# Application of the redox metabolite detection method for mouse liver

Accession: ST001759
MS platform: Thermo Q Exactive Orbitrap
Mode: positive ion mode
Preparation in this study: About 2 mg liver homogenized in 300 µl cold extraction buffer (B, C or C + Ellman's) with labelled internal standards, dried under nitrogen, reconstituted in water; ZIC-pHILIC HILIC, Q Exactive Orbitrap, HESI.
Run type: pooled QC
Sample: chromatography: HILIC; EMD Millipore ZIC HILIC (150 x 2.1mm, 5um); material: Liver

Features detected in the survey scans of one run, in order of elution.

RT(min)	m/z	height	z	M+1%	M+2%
2.05	362.277	1.4e5	-	-	-
2.05	498.285	8.6e4	-	-	-
2.07	452.373	1.9e5	-	-	-
2.10	538.387	2.8e5	1	45	-
2.10	814.686	2.6e5	-	-	-
2.10	527.296	2.5e5	-	-	-
2.10	482.294	2.4e5	-	-	-
2.10	508.340	2.1e5	-	-	-
2.10	309.227	1.5e5	-	-	-
2.10	219.122	1.3e5	-	-	-
2.12	482.360	2.2e5	-	-	-
2.12	452.277	1.9e5	-	-	-
2.12	115.053	1.7e5	-	-	-
2.12	251.121	1.7e5	-	-	-
2.15	503.296	2.3e5	-	-	-
2.15	444.331	1.5e5	-	-	-
2.17	613.350	2.2e5	-	-	-
2.17	240.195	2.1e5	-	-	-
2.17	254.075	1.4e5	-	-	-
2.17	89.842	1.3e5	-	-	-
2.19	514.283	2.5e5	-	-	-
2.19	128.062	2.5e5	-	-	-
2.19	372.310	2.0e5	-	-	-
2.19	129.070	1.9e5	-	-	-
2.19	239.995	1.9e5	-	-	-
2.19	442.353	1.5e5	-	-	-
2.19	91.769	1.2e5	-	-	-
2.22	249.115	2.3e5	-	-	-
2.22	192.138	2.2e5	-	-	-
2.22	240.113	1.5e5	-	-	-
2.22	382.295	1.4e5	-	-	-
2.22	468.308	1.4e5	-	-	-
2.22	154.023	1.3e5	-	-	-
2.24	168.039	2.1e5	-	-	-
2.24	788.669	1.6e5	-	-	-
2.24	83.060	1.2e5	-	-	-
2.32	462.267	2.0e5	-	-	-
2.32	165.028	1.9e5	-	-	-
2.32	191.044	1.7e5	-	-	-
2.32	131.162	1.7e5	-	-	-
2.32	141.010	1.6e5	-	-	-
2.32	307.201	1.6e5	-	-	-
2.32	488.358	1.5e5	-	-	-
2.32	214.180	1.0e5	-	-	-
2.34	267.116	2.2e5	-	-	-
2.34	230.066	2.1e5	-	-	-
2.34	282.279	1.4e5	-	-	-
2.34	245.185	1.4e5	-	-	-
2.34	136.105	1.3e5	-	-	-
2.34	388.254	1.2e5	-	-	-
2.34	73.065	1.1e5	-	-	-
2.34	759.629	9.1e4	-	-	-
2.37	344.227	2.2e5	-	-	-
2.37	277.200	1.3e5	-	-	-
2.39	218.066	2.2e5	-	-	-
2.39	188.074	1.6e5	-	-	-
2.39	211.180	1.5e5	-	-	-
2.39	829.554	1.3e5	-	-	-
2.39	394.353	1.2e5	-	-	-
2.39	316.248	9.8e4	-	-	-
2.39	115.095	9.0e4	-	-	-
2.39	172.170	8.6e4	-	-	-
2.39	169.170	6.1e4	-	-	-
2.39	118.065	5.3e4	-	-	-
2.42	230.139	2.6e5	-	-	-
2.42	300.201	2.3e5	-	-	-
2.42	283.175	1.7e5	-	-	-
2.42	349.237	1.0e5	-	-	-
2.44	438.092	2.0e5	-	-	-
2.44	237.097	1.9e5	-	-	-
2.44	400.151	1.2e5	-	-	-
2.44	297.058	1.1e5	-	-	-
2.44	196.097	1.1e5	-	-	-
2.44	347.221	9.7e4	-	-	-
2.44	173.201	8.7e4	-	-	-
2.44	174.112	8.7e4	-	-	-
2.44	172.097	7.7e4	-	-	-
2.44	820.584	6.7e4	-	-	-
2.44	155.107	5.4e4	-	-	-
2.47	287.232	1.5e5	-	-	-
2.47	265.110	1.3e5	-	-	-
2.47	208.097	1.1e5	-	-	-
2.49	416.147	2.6e5	-	-	-
2.49	386.136	1.1e5	-	-	-
2.52	418.144	8.5e4	-	-	-
2.52	794.566	8.5e4	-	-	-
2.54	177.047	2.7e5	-	-	-
2.54	128.107	1.3e5	-	-	-
2.54	207.039	1.1e5	-	-	-
2.54	350.326	1.0e5	-	-	-
2.54	256.055	8.5e4	-	-	-
2.54	798.538	7.2e4	-	-	-
2.54	179.044	6.9e4	-	-	-
2.57	254.058	2.5e5	-	-	-
2.57	211.070	1.6e5	-	-	-
2.57	295.120	1.4e5	-	-	-
2.57	219.095	1.3e5	-	-	-
2.57	212.149	1.0e5	-	-	-
2.57	372.066	1.0e5	-	-	-
2.57	117.139	6.1e4	-	-	-
2.57	77.038	5.3e4	-	-	-
2.59	274.201	2.2e5	-	-	-
2.59	254.075	1.4e5	-	-	-
2.59	796.524	1.4e5	-	-	-
2.59	213.099	9.5e4	-	-	-
2.62	298.346	2.5e5	1	25	-
2.62	326.378	1.3e5	-	-	-
2.62	628.551	7.6e4	-	-	-
2.62	746.603	6.1e4	-	-	-
2.64	272.104	9.8e4	-	-	-
2.64	97.991	7.3e4	-	-	-
2.64	244.190	5.1e4	-	-	-
2.64	139.018	4.3e4	-	-	-
2.67	221.096	2.0e5	-	-	-
2.67	221.198	1.3e5	-	-	-
2.67	228.087	4.7e4	-	-	-
2.67	614.483	4.1e4	-	-	-
2.69	244.091	1.5e5	-	-	-
2.69	163.087	1.3e5	-	-	-
2.69	221.093	1.1e5	-	-	-
2.69	684.612	8.8e4	-	-	-
2.69	198.053	8.0e4	-	-	-
2.69	221.021	7.3e4	-	-	-
2.69	199.071	6.6e4	-	-	-
2.69	214.180	5.5e4	-	-	-
2.72	255.065	1.5e5	-	-	-
2.72	850.784	1.4e5	-	-	-
2.72	600.520	1.1e5	-	-	-
2.72	526.431	1.0e5	-	-	-
2.72	824.768	8.2e4	-	-	-
2.72	932.858	8.1e4	-	-	-
2.72	167.081	7.4e4	-	-	-
2.72	773.587	6.4e4	-	-	-
2.72	768.705	6.2e4	-	-	-
2.72	254.115	5.7e4	-	-	-
2.72	234.185	5.7e4	-	-	-
2.72	463.146	5.7e4	-	-	-
2.72	708.487	5.6e4	-	-	-
2.72	809.741	4.7e4	-	-	-
2.72	74.113	3.9e4	-	-	-
2.74	876.800	2.1e5	-	-	-
2.74	848.769	1.3e5	-	-	-
2.74	900.800	8.9e4	-	-	-
2.74	875.787	8.7e4	-	-	-
2.74	171.100	8.4e4	-	-	-
2.74	166.098	5.9e4	-	-	-
2.74	580.322	4.8e4	-	-	-
2.74	182.190	4.7e4	-	-	-
2.74	146.060	4.5e4	-	-	-
2.77	193.042	1.2e5	-	-	-
2.77	836.768	7.9e4	-	-	-
2.79	269.095	1.4e5	-	-	-
2.79	221.036	1.3e5	-	-	-
2.79	173.165	7.8e4	-	-	-
2.79	400.254	6.1e4	-	-	-
2.79	157.134	4.8e4	-	-	-
2.79	638.571	4.2e4	-	-	-
2.82	127.050	1.1e5	-	-	-
2.82	810.752	5.6e4	-	-	-
2.82	138.091	5.5e4	-	-	-
2.82	185.165	4.7e4	-	-	-
2.82	355.284	3.9e4	-	-	-
2.84	170.045	2.4e5	-	-	-
2.84	402.131	2.1e5	-	-	-
2.84	294.140	1.5e5	-	-	-
2.84	877.804	1.3e5	-	-	-
2.84	251.123	9.6e4	-	-	-
2.84	820.738	8.2e4	-	-	-
2.84	404.128	7.7e4	-	-	-
2.84	862.784	6.1e4	-	-	-
2.84	533.387	6.1e4	-	-	-
2.84	169.170	5.6e4	-	-	-
2.84	284.331	5.2e4	-	-	-
2.84	217.155	5.1e4	-	-	-
2.84	657.585	4.0e4	-	-	-
2.84	476.322	3.4e4	-	-	-
2.87	256.073	1.8e5	-	-	-
2.87	188.055	1.4e5	-	-	-
2.87	270.315	1.3e5	-	-	-
2.87	196.154	1.2e5	-	-	-
2.87	905.835	1.1e5	-	-	-
2.87	851.787	9.1e4	-	-	-
2.87	468.389	8.0e4	-	-	-
2.87	258.070	5.4e4	-	-	-
2.87	846.751	4.1e4	-	-	-
2.89	89.060	1.7e5	-	-	-
2.89	184.181	1.0e5	-	-	-
2.89	808.737	6.1e4	-	-	-
2.89	334.338	5.0e4	-	-	-
2.92	130.086	2.5e5	-	-	-
2.92	431.384	9.4e4	-	-	-
2.92	295.165	5.6e4	-	-	-
2.92	133.086	5.4e4	-	-	-
2.92	489.360	4.6e4	-	-	-
2.94	374.063	7.2e4	-	-	-
2.97	298.096	1.0e5	-	-	-
2.97	291.253	3.6e4	-	-	-
2.99	431.129	1.7e5	-	-	-
2.99	206.067	5.4e4	-	-	-
2.99	436.160	4.3e4	-	-	-
